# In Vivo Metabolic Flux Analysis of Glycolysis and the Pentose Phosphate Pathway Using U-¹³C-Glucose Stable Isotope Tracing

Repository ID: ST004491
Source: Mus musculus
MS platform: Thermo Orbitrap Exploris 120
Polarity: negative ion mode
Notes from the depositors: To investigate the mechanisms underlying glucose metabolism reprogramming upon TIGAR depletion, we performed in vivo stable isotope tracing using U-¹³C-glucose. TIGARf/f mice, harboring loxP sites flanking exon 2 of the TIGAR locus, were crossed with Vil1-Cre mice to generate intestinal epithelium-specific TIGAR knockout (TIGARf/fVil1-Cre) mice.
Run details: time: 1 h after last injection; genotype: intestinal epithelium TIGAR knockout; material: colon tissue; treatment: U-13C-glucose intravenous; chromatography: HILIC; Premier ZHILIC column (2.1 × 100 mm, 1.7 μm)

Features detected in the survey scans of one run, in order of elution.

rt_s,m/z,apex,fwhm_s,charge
33,192.070,3.4e5,1,-
33,185.118,3.3e5,2,-
33,889.569,3.1e5,3,-
33,941.599,3.0e5,2,-
33,296.082,1.2e6,1,-
33,329.190,6.9e5,1,-
33,424.247,5.4e5,3,-
33,489.322,3.7e5,2,-
33,173.991,3.1e5,1,-
33,592.362,2.9e5,3,-
33,912.633,2.5e5,2,-
33,498.289,7.6e5,2,-
33,783.578,7.6e5,1,1
33,383.244,7.4e5,2,1
33,496.304,7.3e5,2,1
33,576.330,5.8e5,3,1
33,870.587,3.7e5,2,1
33,538.315,3.0e5,3,-
33,487.306,3.0e5,3,-
33,844.571,2.9e5,2,1
33,884.601,2.5e5,2,-
33,468.273,2.3e5,5,-
33,393.241,2.2e5,2,-
33,405.265,1.5e6,2,1
33,465.286,7.6e5,2,-
33,427.262,5.9e5,1,1
33,663.318,3.4e5,4,-
33,551.319,2.6e5,2,-
33,191.020,2.4e5,3,-
33,487.273,2.3e5,2,-
34,201.025,6.5e5,2,-
34,552.204,5.9e5,5,1
34,504.263,3.3e5,8,-
34,423.273,2.2e5,3,-
35,190.034,4.3e5,4,-
35,189.042,6.4e5,3,-
36,116.929,8.5e5,2,-
36,201.025,6.7e5,2,-
36,134.895,1.5e6,11,-
36,112.986,9.1e5,2,-
36,188.986,6.2e5,2,-
36,141.017,3.9e5,17,-
36,636.349,3.9e5,18,-
37,134.895,1.4e6,1,-
38,134.895,1.2e6,2,-
39,125.036,2.8e5,5,-
39,557.320,1.0e6,15,-
39,530.302,5.5e5,16,1
40,652.323,2.4e5,14,1
41,85.004,5.4e5,17,-
41,277.060,2.8e5,5,-
41,241.083,1.2e6,6,1
41,532.299,2.3e5,15,-
42,171.103,2.5e5,10,-
42,718.332,2.8e5,4,-
42,239.031,7.0e5,4,-
42,692.316,2.4e5,4,1
43,720.348,2.3e5,3,1
43,491.239,2.1e5,16,-
43,174.023,4.9e5,4,-
44,228.045,2.2e5,5,-
44,222.028,2.4e5,19,-
44,201.026,6.6e5,9,-
45,116.929,1.2e6,3,-
46,73.030,4.9e5,7,-
46,200.014,8.3e5,4,-
46,129.056,7.7e5,8,-
46,141.017,3.8e5,5,-
46,172.958,3.1e5,8,-
46,154.947,4.4e5,12,-
47,116.929,1.2e6,1,-
47,279.081,2.9e5,9,1
48,116.929,1.4e6,1,-
48,600.324,3.6e5,39,-
48,606.353,1.6e6,3,1
48,265.148,4.9e5,10,1
48,634.384,4.6e5,3,1
48,245.029,2.9e5,2,1
48,632.368,2.6e5,3,1
49,112.017,2.7e5,3,-
49,114.030,2.5e5,3,-
49,168.989,5.0e5,3,-
49,619.289,5.4e5,34,-
49,311.223,2.7e5,14,1
50,134.895,6.2e5,2,-
50,321.095,4.7e5,9,1
52,73.030,4.1e5,27,-
53,227.067,1.1e6,4,1
53,259.046,8.7e5,5,1
53,217.035,3.6e5,4,1
53,263.044,4.9e5,4,1
54,116.929,1.6e6,3,-
54,526.305,3.8e5,26,-
55,168.989,5.2e5,4,-
55,405.265,4.1e5,11,-
55,189.034,3.1e5,4,-
55,546.282,5.3e5,26,1
55,134.895,5.3e5,5,-
55,136.004,4.0e5,4,-
55,146.966,3.6e5,6,-
